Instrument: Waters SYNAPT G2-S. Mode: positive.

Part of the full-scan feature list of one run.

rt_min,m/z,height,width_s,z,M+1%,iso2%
12.45,702.536,4.1e2,30,-,-,-
12.45,696.585,3.6e2,8,-,-,-
12.45,313.186,3.5e2,28,-,-,-
12.45,179.065,2.7e2,24,-,-,-
12.45,759.228,2.5e2,7,-,-,-
12.45,636.471,2.2e2,12,-,-,-
12.46,556.406,1.1e3,50,-,-,-
12.46,726.536,7.9e2,40,-,-,-
12.46,717.564,5.1e2,33,-,-,-
12.46,561.361,4.6e2,60,-,-,-
12.46,523.601,3.8e2,41,-,-,-
12.46,692.493,3.4e2,32,-,-,-
12.46,428.371,2.7e2,7,-,-,-
12.46,791.609,2.0e2,7,-,-,-
12.48,826.625,7.3e2,38,-,-,-
12.48,734.544,6.9e2,26,-,-,-
12.48,700.572,6.1e2,17,-,-,-
12.48,481.472,4.5e2,8,-,-,-
12.48,199.181,4.0e2,165,-,-,-
12.48,535.473,3.4e2,10,-,-,-
12.48,744.549,3.1e2,5,-,-,-
12.48,399.251,3.0e2,18,-,-,-
12.48,606.470,3.0e2,10,-,-,-
12.48,599.633,3.0e2,11,-,-,-
12.48,607.470,2.9e2,27,-,-,-
12.48,163.098,2.7e2,6,-,-,-
12.48,766.654,2.4e2,11,-,-,-
12.50,787.577,3.7e2,18,-,-,-
12.50,683.515,3.4e2,22,-,-,-
12.50,724.610,3.3e2,35,-,-,-
12.50,788.587,3.3e2,13,-,-,-
12.50,722.559,2.4e2,17,-,-,-
12.51,914.752,8.3e2,15,-,-,-
12.51,904.697,6.0e2,36,-,-,-
12.51,727.542,4.6e2,37,1,51,-
12.51,635.492,4.4e2,30,-,-,-
12.51,943.711,3.6e2,6,-,-,-
12.51,231.251,3.4e2,9,-,-,-
12.51,657.590,2.8e2,7,-,-,-
12.51,731.494,2.5e2,13,-,-,-
12.51,734.522,2.3e2,11,-,-,-
12.53,733.541,9.3e2,26,-,-,-
12.53,688.476,7.7e2,9,-,-,-
12.53,743.525,5.7e2,32,1,68,-
12.53,691.501,5.5e2,15,-,-,-
12.53,759.554,4.2e2,12,-,-,-
12.53,678.515,3.9e2,43,-,-,-
12.53,527.246,3.6e2,47,-,-,-
12.53,865.684,3.4e2,36,-,-,-
12.53,717.497,3.2e2,7,-,-,-
12.53,551.351,3.0e2,14,-,-,-
12.53,713.611,3.0e2,15,-,-,-
12.55,621.363,6.7e2,60,-,-,-
12.55,1052.815,5.6e2,18,1,79,-
12.55,694.635,4.9e2,56,-,-,-
12.55,728.600,4.5e2,22,-,-,-
12.55,312.363,4.0e2,35,-,-,-
12.55,959.801,3.5e2,14,-,-,-
12.55,377.326,2.9e2,25,-,-,-
12.55,358.369,2.9e2,8,-,-,-
12.55,567.386,2.6e2,12,-,-,-
12.55,1053.813,2.4e2,6,-,-,-
12.55,932.748,2.4e2,12,-,-,-
12.57,621.458,4.4e2,25,-,-,-
12.57,703.501,4.0e2,8,-,-,-
12.57,689.533,3.9e2,49,-,-,-
12.57,173.080,3.8e2,9,-,-,-
12.57,638.393,3.5e2,31,-,-,-
12.57,707.505,3.3e2,14,-,-,-
12.57,792.673,3.0e2,14,-,-,-
12.57,661.505,2.5e2,6,-,-,-
12.58,495.356,5.8e2,18,1,44,-
12.58,577.447,5.7e2,21,-,-,-
12.58,745.537,5.7e2,10,1,64,-
12.58,815.605,4.4e2,12,-,-,-
12.58,999.763,4.0e2,27,-,-,-
12.58,732.583,4.0e2,16,-,-,-
12.58,776.529,3.7e2,7,-,-,-
12.58,181.115,3.5e2,21,-,-,-
12.58,170.097,3.3e2,19,-,-,-
12.58,695.554,2.8e2,16,-,-,-
12.58,816.596,2.8e2,9,-,-,-
12.58,794.673,2.2e2,9,-,-,-
12.58,720.546,2.2e2,13,-,-,-
12.58,317.086,1.8e2,7,-,-,-
12.60,820.653,5.6e2,15,1,68,-
12.60,712.607,4.8e2,16,-,-,-
12.60,458.275,4.4e2,40,-,-,-
12.60,337.106,3.8e2,121,-,-,-
12.60,818.610,3.7e2,16,-,-,-
12.60,534.311,3.6e2,9,-,-,-
12.60,604.551,3.1e2,8,-,-,-
12.60,577.206,2.8e2,11,-,-,-
12.60,250.179,2.6e2,6,-,-,-
12.60,978.831,2.2e2,6,-,-,-
12.60,551.498,2.0e2,15,-,-,-
12.60,435.200,2.0e2,7,-,-,-
12.62,747.553,9.1e2,22,-,-,-
12.62,881.775,6.2e2,12,-,-,-
12.62,1084.809,5.6e2,13,-,-,-
12.62,512.381,5.1e2,9,-,-,-
12.62,1052.826,4.7e2,16,1,95,-
12.62,467.246,3.5e2,14,-,-,-
12.62,233.080,3.3e2,17,-,-,-
12.62,773.573,3.2e2,32,-,-,-
12.62,231.098,2.9e2,22,-,-,-
12.62,796.624,2.3e2,9,-,-,-
12.62,590.623,2.0e2,8,-,-,-
12.64,677.512,9.9e2,12,-,-,-
12.64,776.542,6.6e2,13,-,-,-
12.64,512.414,4.1e2,22,-,-,-
12.64,819.626,2.5e2,9,-,-,-
12.66,715.492,6.4e2,16,-,-,-
12.66,694.553,5.2e2,14,-,-,-
12.66,684.614,4.4e2,109,-,-,-
12.66,393.296,4.1e2,9,-,-,-
12.66,715.480,3.9e2,23,-,-,-
12.66,423.221,3.9e2,35,-,-,-
12.66,728.609,3.9e2,13,-,-,-
12.66,661.540,3.8e2,30,-,-,-
12.66,721.519,3.6e2,15,-,-,-
12.66,430.244,2.8e2,20,-,-,-
12.66,540.384,2.3e2,5,-,-,-
12.68,732.512,1.1e3,61,-,-,-
12.68,656.582,4.7e2,31,-,-,-
12.68,351.099,4.2e2,60,-,-,-
12.68,731.586,3.6e2,15,-,-,-
12.68,606.471,3.5e2,6,-,-,-
12.68,468.391,3.0e2,44,-,-,-
12.68,666.388,3.0e2,8,-,-,-
12.68,239.151,2.9e2,15,-,-,-
12.68,729.600,2.6e2,9,-,-,-
12.68,194.118,2.3e2,8,-,-,-
12.70,815.615,5.1e2,23,-,-,-
12.70,759.572,4.8e2,11,1,55,62
12.70,395.211,4.5e2,10,-,-,-
12.70,787.589,4.1e2,13,-,-,-
12.70,922.770,3.8e2,9,-,-,-
12.70,313.186,3.2e2,32,-,-,-
12.70,228.205,2.9e2,18,-,-,-
12.70,334.338,2.8e2,24,-,-,-
12.70,833.597,2.6e2,9,-,-,-
12.72,931.733,6.9e2,16,-,-,-
12.72,703.549,5.0e2,36,-,-,-
12.72,1085.811,3.9e2,14,-,-,-
12.72,781.600,3.6e2,16,-,-,-
12.72,820.615,3.3e2,21,-,-,-
12.72,476.169,3.1e2,14,-,-,-
12.72,548.615,2.2e2,8,-,-,-
12.73,489.289,9.7e2,40,-,-,-
12.73,522.598,8.4e2,59,-,-,-
12.73,485.303,6.7e2,31,-,-,-
12.73,813.593,5.7e2,12,-,-,-
12.73,488.394,4.8e2,29,-,-,-
12.73,733.560,4.1e2,15,-,-,-
12.73,706.547,3.8e2,27,-,-,-
12.73,600.469,3.6e2,25,-,-,-
12.73,1015.769,3.3e2,18,-,-,-
12.73,931.758,3.2e2,10,-,-,-
12.73,166.099,3.1e2,7,-,-,-
12.73,218.157,2.9e2,26,-,-,-
12.73,421.353,2.8e2,21,-,-,-
12.73,327.200,2.0e2,7,-,-,-
12.75,1040.784,1.1e3,18,1,76,31
12.75,733.521,7.3e2,28,-,-,-
12.75,236.168,5.2e2,25,-,-,-
12.75,644.496,4.6e2,5,-,-,-
12.75,819.632,4.5e2,12,-,-,-
12.75,998.766,4.3e2,18,-,-,-
12.75,797.628,3.8e2,24,-,-,-
12.75,482.405,3.3e2,20,-,-,-
12.75,821.571,3.1e2,10,-,-,-
12.75,441.324,3.0e2,31,-,-,-
12.75,407.337,2.9e2,11,-,-,-
12.75,695.596,2.8e2,9,-,-,-
12.75,752.636,2.6e2,8,-,-,-
12.75,381.112,2.6e2,17,-,-,-
12.75,662.543,2.1e2,8,-,-,-
12.77,578.661,8.3e2,23,1,48,-
12.77,771.565,5.9e2,16,-,-,-
12.77,887.726,4.8e2,3,-,-,-
12.77,354.285,4.2e2,52,-,-,-
12.77,738.624,4.2e2,20,-,-,-
12.77,721.511,3.7e2,6,-,-,-
12.77,744.538,3.7e2,17,-,-,-
12.77,291.142,3.4e2,22,-,-,-
12.77,335.126,3.4e2,9,-,-,-
12.77,958.788,2.5e2,19,-,-,-
12.77,149.024,2.5e2,12,-,-,-
12.77,773.626,2.3e2,7,-,-,-
12.77,614.449,1.8e2,9,-,-,-
12.78,462.292,7.8e2,88,-,-,-
12.78,811.582,7.5e2,12,-,-,-
12.78,970.742,7.0e2,13,1,70,-
12.78,583.408,5.7e2,16,-,-,-
12.78,663.455,5.7e2,17,-,-,-
12.78,789.599,5.5e2,45,-,-,-
12.78,731.563,3.2e2,10,-,-,-
12.78,268.264,3.2e2,5,-,-,-
12.78,305.303,2.7e2,6,-,-,-
